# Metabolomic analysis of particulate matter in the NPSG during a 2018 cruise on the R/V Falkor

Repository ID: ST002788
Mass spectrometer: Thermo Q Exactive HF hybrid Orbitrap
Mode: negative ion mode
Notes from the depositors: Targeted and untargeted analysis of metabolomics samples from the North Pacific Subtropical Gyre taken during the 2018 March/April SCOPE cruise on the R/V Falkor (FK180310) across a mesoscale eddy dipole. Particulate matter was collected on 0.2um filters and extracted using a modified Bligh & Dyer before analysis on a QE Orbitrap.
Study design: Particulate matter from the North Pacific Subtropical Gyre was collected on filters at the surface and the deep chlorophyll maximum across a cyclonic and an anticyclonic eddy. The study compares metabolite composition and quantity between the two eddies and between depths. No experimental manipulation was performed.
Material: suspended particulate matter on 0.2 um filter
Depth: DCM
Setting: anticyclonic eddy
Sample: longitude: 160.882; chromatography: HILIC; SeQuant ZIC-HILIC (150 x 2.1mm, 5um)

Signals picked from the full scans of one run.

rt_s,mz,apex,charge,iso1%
700,131.035,3.3e5,-,-
700,121.040,1.5e5,-,-
700,190.073,1.4e5,-,-
700,180.989,1.1e5,-,-
700,200.094,9.3e4,-,-
700,174.067,9.0e4,-,-
701,60.967,6.2e5,-,-
702,61.017,5.6e5,-,-
702,134.981,4.5e5,-,-
702,185.118,8.7e4,-,-
703,65.013,6.0e5,-,-
703,92.024,5.9e5,-,-
703,66.009,4.6e5,-,-
703,108.019,3.4e5,-,-
703,82.040,3.1e5,-,-
703,111.019,2.1e5,-,-
703,111.055,2.1e5,-,-
703,149.046,2.0e5,-,-
703,97.040,1.9e5,-,-
703,116.024,1.8e5,-,-
703,125.035,1.7e5,-,-
703,119.024,1.3e5,-,-
703,208.950,1.1e5,-,-
703,133.040,1.1e5,-,-
703,166.061,9.1e4,-,-
703,151.039,1.0e5,-,-
703,111.044,9.5e4,-,-
703,128.034,9.5e4,-,-
704,131.035,5.0e5,-,-
704,120.056,4.2e5,-,-
704,118.040,4.0e5,-,-
704,130.040,3.9e5,-,-
704,198.078,1.9e5,-,-
704,149.994,1.5e5,-,-
705,60.869,5.0e5,-,-
705,157.051,4.2e5,-,-
705,171.067,3.9e5,-,-
705,133.051,3.5e5,-,-
705,171.102,3.4e5,-,-
705,147.067,2.4e5,-,-
705,129.091,1.9e5,-,-
705,172.062,1.9e5,-,-
705,191.975,1.5e5,-,-
705,216.089,1.4e5,-,-
705,149.962,1.3e5,-,-
705,213.089,1.0e5,-,-
705,113.023,1.0e5,-,-
707,71.013,9.3e4,-,-
707,244.985,8.6e4,-,-
707,183.102,8.6e4,-,-
708,157.123,4.7e5,-,-
708,110.933,1.2e5,-,-
708,60.016,1.0e5,-,-
709,61.002,2.7e5,-,-
709,148.032,1.2e5,-,-
709,127.896,1.1e5,-,-
711,61.027,2.4e5,-,-
712,256.947,1.0e5,-,-
713,138.019,1.4e5,-,-
713,60.974,1.6e5,-,-
714,146.071,1.2e5,-,-
714,150.959,1.1e5,-,-
714,117.055,1.1e5,-,-
715,140.965,2.8e5,-,-
716,61.009,1.5e5,-,-
716,96.976,1.0e5,-,-
717,138.066,1.6e5,-,-
717,157.015,1.6e5,-,-
717,116.019,1.0e5,-,-
717,151.039,8.7e4,-,-
718,60.870,4.2e5,-,-
718,92.024,3.8e5,-,-
718,60.957,2.6e5,-,-
718,333.156,1.4e5,-,-
718,233.103,9.5e4,-,-
719,74.024,1.4e5,-,-
720,173.008,2.2e5,-,-
722,131.035,2.7e5,-,-
722,149.046,1.9e5,-,-
722,108.019,1.4e5,-,-
722,273.135,1.3e5,-,-
722,116.024,8.9e4,-,-
723,192.972,1.8e5,-,-
724,65.013,6.5e5,-,-
724,66.009,4.3e5,-,-
724,165.019,4.0e5,-,-
724,61.003,2.7e5,-,-
724,65.997,2.1e5,-,-
724,60.974,1.5e5,-,-
724,273.098,9.7e4,-,-
725,61.017,4.2e5,-,-
725,71.013,1.2e5,-,-
726,60.869,5.2e5,-,-
726,61.027,2.4e5,-,-
727,89.023,2.1e5,-,-
728,114.019,1.3e5,-,-
728,110.933,1.2e5,-,-
729,117.003,1.0e5,-,-
729,127.896,8.8e4,-,-
730,216.089,1.1e5,-,-
